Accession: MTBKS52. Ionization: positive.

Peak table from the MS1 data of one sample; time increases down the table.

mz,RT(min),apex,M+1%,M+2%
632.552,16.43,7.4e1,-,-
655.543,16.43,2.4e1,-,-
598.476,16.43,2.4e1,-,-
521.448,16.43,1.9e1,-,-
536.475,16.44,5.3e1,-,-
601.470,16.44,3.9e1,-,-
273.156,16.44,3.3e1,-,-
184.980,16.44,2.3e1,-,-
625.155,16.44,2.3e1,-,-
558.463,16.44,1.9e1,-,-
646.572,16.45,6.5e1,-,-
663.598,16.45,4.4e1,-,-
615.100,16.45,3.7e1,-,-
551.486,16.45,3.7e1,-,-
265.952,16.45,3.5e1,-,-
703.630,16.45,2.9e1,-,-
718.633,16.46,3.5e1,-,-
519.429,16.46,2.1e1,-,-
498.476,16.46,2.8e1,-,-
513.478,16.46,1.6e1,-,-
552.505,16.47,6.5e1,-,-
596.566,16.47,5.9e1,-,-
652.620,16.47,5.8e1,-,-
617.531,16.47,4.2e1,-,-
651.595,16.47,3.6e1,-,-
705.630,16.47,2.9e1,-,-
512.483,16.47,2.9e1,-,-
573.471,16.47,2.9e1,-,-
746.693,16.47,1.5e1,-,-
144.983,16.48,6.6e1,-,-
638.594,16.48,6.0e1,-,-
536.468,16.48,4.8e1,-,-
548.474,16.48,4.5e1,-,-
146.977,16.48,3.1e1,-,-
716.650,16.48,2.9e1,-,-
549.472,16.48,2.6e1,-,-
547.450,16.48,2.4e1,-,-
143.959,16.48,1.9e1,-,-
140.993,16.48,1.8e1,-,-
229.132,16.49,2.9e1,-,-
496.451,16.49,2.6e1,-,-
158.965,16.49,2.4e1,-,-
182.187,16.49,2.4e1,-,-
686.594,16.50,3.6e1,-,-
691.602,16.50,2.6e1,-,-
186.149,16.50,1.9e1,-,-
517.393,16.50,1.6e1,-,-
634.574,16.51,7.6e1,-,-
576.501,16.51,6.1e1,-,-
676.603,16.51,5.5e1,-,-
609.565,16.51,4.9e1,-,-
706.625,16.51,3.9e1,-,-
217.102,16.51,1.8e1,-,-
492.427,16.51,1.5e1,-,-
602.511,16.51,5.7e1,-,-
579.514,16.52,5.5e1,-,-
522.461,16.52,4.2e1,-,-
748.650,16.52,1.6e1,-,-
604.529,16.53,6.8e1,-,-
536.475,16.53,5.9e1,-,-
560.470,16.53,4.2e1,-,-
532.435,16.53,3.7e1,-,-
681.548,16.53,2.1e1,-,-
250.168,16.53,1.9e1,-,-
550.486,16.54,6.8e1,-,-
636.592,16.54,6.7e1,-,-
610.569,16.54,6.7e1,-,-
226.943,16.54,4.2e1,-,-
534.461,16.54,3.7e1,-,-
600.499,16.54,3.5e1,-,-
146.982,16.54,3.3e1,-,-
629.526,16.54,3.2e1,-,-
484.460,16.54,1.7e1,-,-
538.490,16.55,6.2e1,-,-
581.530,16.55,4.6e1,-,-
659.555,16.55,3.8e1,-,-
675.573,16.55,3.5e1,-,-
496.442,16.55,2.9e1,-,-
635.564,16.56,5.3e1,-,-
567.523,16.56,4.4e1,-,-
548.469,16.56,4.3e1,-,-
670.566,16.56,4.1e1,-,-
645.553,16.56,3.7e1,-,-
714.635,16.56,2.6e1,-,-
542.523,16.56,2.3e1,-,-
624.575,16.57,6.0e1,-,-
617.386,16.57,1.5e1,-,-
552.503,16.57,6.2e1,-,-
664.611,16.57,5.8e1,-,-
607.542,16.57,5.3e1,-,-
690.629,16.57,5.3e1,-,-
672.571,16.57,4.6e1,-,-
628.521,16.57,4.3e1,-,-
643.532,16.57,3.6e1,-,-
636.584,16.58,7.3e1,-,-
610.563,16.58,6.2e1,-,-
660.578,16.58,5.7e1,-,-
665.629,16.58,4.2e1,-,-
551.486,16.58,3.8e1,-,-
441.275,16.58,3.7e1,-,-
